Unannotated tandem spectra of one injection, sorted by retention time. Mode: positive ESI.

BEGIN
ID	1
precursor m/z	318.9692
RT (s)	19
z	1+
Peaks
(212.9721, 33)
(204.0558, 35)
(203.0524, 999)
(203.0150, 114)
(191.0399, 29)
(154.9690, 35)
(154.0974, 23)
(138.9063, 230)
(135.0028, 22)
(118.0863, 25)
(87.9769, 35)
(82.9449, 28)
(80.9479, 882)
END

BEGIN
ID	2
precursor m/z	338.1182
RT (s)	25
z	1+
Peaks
(338.1184, 56)
(219.0796, 51)
(218.0764, 999)
(176.0657, 148)
(174.0865, 104)
(162.0549, 58)
(160.0759, 43)
(143.0312, 24)
(62.9821, 64)
END

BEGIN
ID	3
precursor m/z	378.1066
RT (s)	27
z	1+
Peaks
(290.0901, 228)
(272.0799, 775)
(248.0804, 391)
(246.1010, 236)
(230.0699, 436)
(228.0908, 473)
(222.1023, 84)
(204.0907, 999)
(186.0801, 674)
(168.0695, 89)
(136.0483, 161)
(135.0029, 88)
(116.9857, 70)
(98.9752, 63)
END

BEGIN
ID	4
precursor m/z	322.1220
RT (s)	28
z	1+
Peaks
(287.0602, 115)
(278.1313, 605)
(219.0587, 818)
(216.9557, 45)
(210.0496, 79)
(203.0523, 77)
(194.0224, 88)
(174.9444, 67)
(142.9383, 230)
(125.0167, 478)
(87.9771, 77)
(80.9479, 999)
(67.0420, 103)
(60.0812, 109)
END

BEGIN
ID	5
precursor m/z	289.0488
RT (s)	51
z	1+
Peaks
(280.0680, 27)
(279.0646, 371)
(262.0573, 52)
(261.0543, 999)
(243.0435, 54)
(235.0757, 101)
(233.0590, 35)
(217.0648, 195)
(215.0489, 64)
(206.0486, 32)
(192.0331, 112)
(174.0220, 53)
(84.9598, 64)
(56.9652, 49)
END

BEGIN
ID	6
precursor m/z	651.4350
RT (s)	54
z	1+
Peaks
(448.1370, 82)
(447.1343, 730)
(430.1085, 60)
(373.8236, 39)
(316.0591, 46)
(279.0644, 296)
(262.0573, 154)
(261.0543, 999)
(245.8765, 40)
(217.0661, 69)
(188.0712, 50)
END

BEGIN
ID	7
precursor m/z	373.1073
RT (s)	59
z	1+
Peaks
(369.4541, 35)
(363.0194, 122)
(356.1367, 41)
(279.0638, 349)
(265.1876, 35)
(261.0541, 999)
(243.0434, 33)
(235.0750, 138)
(217.0655, 141)
(192.0326, 78)
(175.0336, 46)
(159.9857, 32)
(82.0516, 27)
(56.9655, 35)
END

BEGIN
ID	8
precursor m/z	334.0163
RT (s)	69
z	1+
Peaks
(306.8492, 31)
(305.9945, 397)
(288.9869, 39)
(287.9840, 999)
(269.9767, 79)
(242.0336, 184)
(232.0094, 35)
(225.0269, 44)
(224.0230, 907)
(206.0114, 185)
(198.0437, 213)
(196.0279, 211)
(180.0333, 173)
(178.0176, 167)
END

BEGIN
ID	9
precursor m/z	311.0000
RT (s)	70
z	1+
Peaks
(311.0007, 39)
(305.9945, 359)
(288.9881, 40)
(288.9286, 58)
(287.9844, 974)
(269.9731, 88)
(242.0330, 232)
(224.0231, 999)
(208.0284, 65)
(206.0123, 230)
(198.0435, 171)
(196.0279, 244)
(180.0331, 187)
(178.0171, 186)
END

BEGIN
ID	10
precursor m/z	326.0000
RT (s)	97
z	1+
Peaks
(320.9960, 249)
(302.9838, 399)
(298.9349, 57)
(274.9045, 132)
(247.1184, 36)
(243.1608, 36)
(241.0379, 463)
(226.9168, 56)
(223.0278, 999)
(217.8915, 33)
(205.0168, 159)
(102.0923, 32)
(88.1161, 28)
END

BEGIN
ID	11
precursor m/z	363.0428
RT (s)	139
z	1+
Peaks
(363.0434, 515)
(354.0612, 69)
(353.0591, 999)
(344.0538, 46)
(335.0478, 298)
(317.0368, 86)
(289.0960, 31)
(271.0857, 38)
(226.0497, 172)
(208.0393, 267)
(198.0552, 41)
(186.0526, 69)
(180.0444, 66)
(84.9596, 60)
END

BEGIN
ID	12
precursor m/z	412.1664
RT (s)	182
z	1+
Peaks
(412.1659, 66)
(338.1284, 163)
(326.1000, 70)
(325.0974, 999)
(309.1034, 68)
(240.1373, 44)
(192.0564, 331)
(191.0484, 223)
(140.0673, 33)
(124.8489, 34)
(94.0384, 29)
(90.9767, 35)
END

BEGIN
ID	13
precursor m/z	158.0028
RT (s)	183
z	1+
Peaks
(153.9558, 97)
(146.9613, 197)
(135.9454, 115)
(128.9507, 234)
(125.9610, 75)
(125.0025, 999)
(106.9919, 369)
(97.0076, 379)
(90.9478, 53)
(88.9684, 44)
(78.9973, 54)
(72.9373, 38)
(56.9653, 49)
(55.9349, 250)
END

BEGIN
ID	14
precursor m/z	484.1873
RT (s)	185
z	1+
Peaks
(484.1875, 175)
(464.9016, 42)
(398.1225, 168)
(397.1191, 999)
(381.1246, 65)
(312.1573, 60)
(277.0607, 271)
(261.0665, 39)
(259.0513, 139)
(202.1075, 59)
(192.0562, 127)
(191.0488, 601)
(134.9991, 150)
(133.9918, 44)
END

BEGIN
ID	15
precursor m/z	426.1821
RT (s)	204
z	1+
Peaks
(426.1851, 66)
(352.1490, 55)
(339.1141, 999)
(323.0385, 86)
(250.9368, 55)
(232.9290, 208)
(192.0560, 458)
(191.0489, 104)
(129.0811, 49)
(127.8350, 47)
(53.9678, 37)
END

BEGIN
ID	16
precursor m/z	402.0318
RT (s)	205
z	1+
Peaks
(402.0314, 28)
(397.0260, 61)
(380.0187, 85)
(379.0159, 999)
(361.0051, 165)
(333.0643, 34)
(317.0694, 113)
(315.0518, 22)
(299.0588, 153)
(213.0070, 38)
END

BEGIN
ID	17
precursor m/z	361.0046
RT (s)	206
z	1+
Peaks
(361.0056, 577)
(317.7092, 81)
(317.0693, 517)
(315.0538, 115)
(299.0582, 943)
(265.0828, 999)
(250.9333, 88)
(213.0093, 104)
(113.0936, 81)
(91.9271, 93)
(83.9404, 62)
(73.9871, 64)
END

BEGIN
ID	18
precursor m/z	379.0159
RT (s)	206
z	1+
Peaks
(379.0160, 999)
(361.0062, 207)
(318.1202, 52)
(317.0694, 75)
(299.0597, 100)
END

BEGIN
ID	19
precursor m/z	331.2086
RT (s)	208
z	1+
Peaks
(331.2085, 999)
(308.8993, 24)
(234.2201, 22)
(149.0595, 225)
(124.1127, 17)
(121.0007, 19)
(92.0590, 19)
(76.9047, 15)
(75.9829, 14)
(64.0390, 13)
END

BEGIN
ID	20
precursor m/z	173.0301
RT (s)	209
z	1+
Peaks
(150.0142, 999)
(149.9408, 38)
(148.9770, 125)
(132.0035, 181)
(130.9665, 43)
(130.0395, 22)
(125.9610, 41)
(122.0192, 607)
(107.9505, 20)
(99.0032, 94)
(97.0077, 24)
(86.0965, 26)
(84.9598, 20)
END

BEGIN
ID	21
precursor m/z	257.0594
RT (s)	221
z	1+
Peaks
(250.9389, 45)
(234.0437, 50)
(232.9278, 64)
(229.0382, 482)
(212.0310, 36)
(211.0277, 999)
(204.9334, 38)
(193.0165, 91)
(176.9386, 32)
(140.0681, 420)
(119.0492, 38)
(84.9599, 39)
(56.9652, 67)
END

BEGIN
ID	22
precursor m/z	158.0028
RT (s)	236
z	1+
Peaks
(153.9556, 105)
(146.9613, 220)
(135.9454, 110)
(128.9507, 267)
(125.9610, 92)
(125.0024, 999)
(107.9503, 42)
(106.9918, 360)
(97.0075, 401)
(90.9477, 66)
(88.9683, 46)
(78.9972, 41)
(56.9652, 61)
(55.9348, 252)
END

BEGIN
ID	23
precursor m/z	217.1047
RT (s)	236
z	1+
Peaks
(217.1046, 999)
(194.9434, 58)
(194.8390, 41)
(165.7979, 44)
(157.0259, 296)
(119.0488, 89)
(80.9475, 46)
(80.0809, 45)
END

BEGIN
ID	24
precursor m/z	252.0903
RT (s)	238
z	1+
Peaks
(247.0851, 999)
(229.0749, 468)
(224.1272, 55)
(221.1074, 120)
(210.9500, 78)
(203.0951, 303)
(135.0793, 57)
(92.0310, 51)
(91.9277, 73)
(84.9598, 51)
(62.8896, 45)
END

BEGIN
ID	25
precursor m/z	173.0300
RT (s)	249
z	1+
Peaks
(173.0298, 27)
(150.0141, 999)
(148.9769, 115)
(132.0035, 166)
(130.9664, 41)
(130.0394, 43)
(125.9607, 24)
(122.0192, 585)
(99.0033, 124)
(86.0964, 24)
(72.0809, 22)
END

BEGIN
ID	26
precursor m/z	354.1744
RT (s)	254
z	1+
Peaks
(354.1733, 999)
(336.1642, 104)
(326.9133, 94)
(308.8998, 444)
(217.1599, 118)
(163.0230, 78)
(132.0113, 570)
(110.0165, 74)
(90.9762, 67)
(55.0357, 54)
END

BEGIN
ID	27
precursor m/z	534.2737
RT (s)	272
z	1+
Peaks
(466.2551, 104)
(465.2530, 999)
(448.2462, 34)
(447.2420, 513)
(429.2313, 172)
(411.2207, 117)
(393.2573, 20)
(64.9779, 26)
END

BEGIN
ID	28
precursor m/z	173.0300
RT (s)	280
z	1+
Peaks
(173.0303, 27)
(150.0142, 999)
(148.9771, 89)
(132.0036, 175)
(130.9665, 34)
(130.0394, 59)
(125.9611, 27)
(122.0192, 574)
(107.9504, 21)
(99.0032, 98)
(86.0964, 28)
(72.0811, 31)
END

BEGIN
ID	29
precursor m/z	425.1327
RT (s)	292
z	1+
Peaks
(353.2476, 112)
(288.9225, 424)
(231.1395, 174)
(220.9352, 705)
(193.0871, 93)
(158.9659, 83)
(152.1612, 92)
(140.0679, 186)
(101.0599, 89)
(90.9766, 999)
(57.9914, 67)
END

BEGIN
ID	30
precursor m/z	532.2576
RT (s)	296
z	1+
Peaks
(464.2399, 134)
(463.2362, 999)
(445.2254, 320)
(278.0161, 31)
(140.0689, 30)
(139.0694, 27)
END
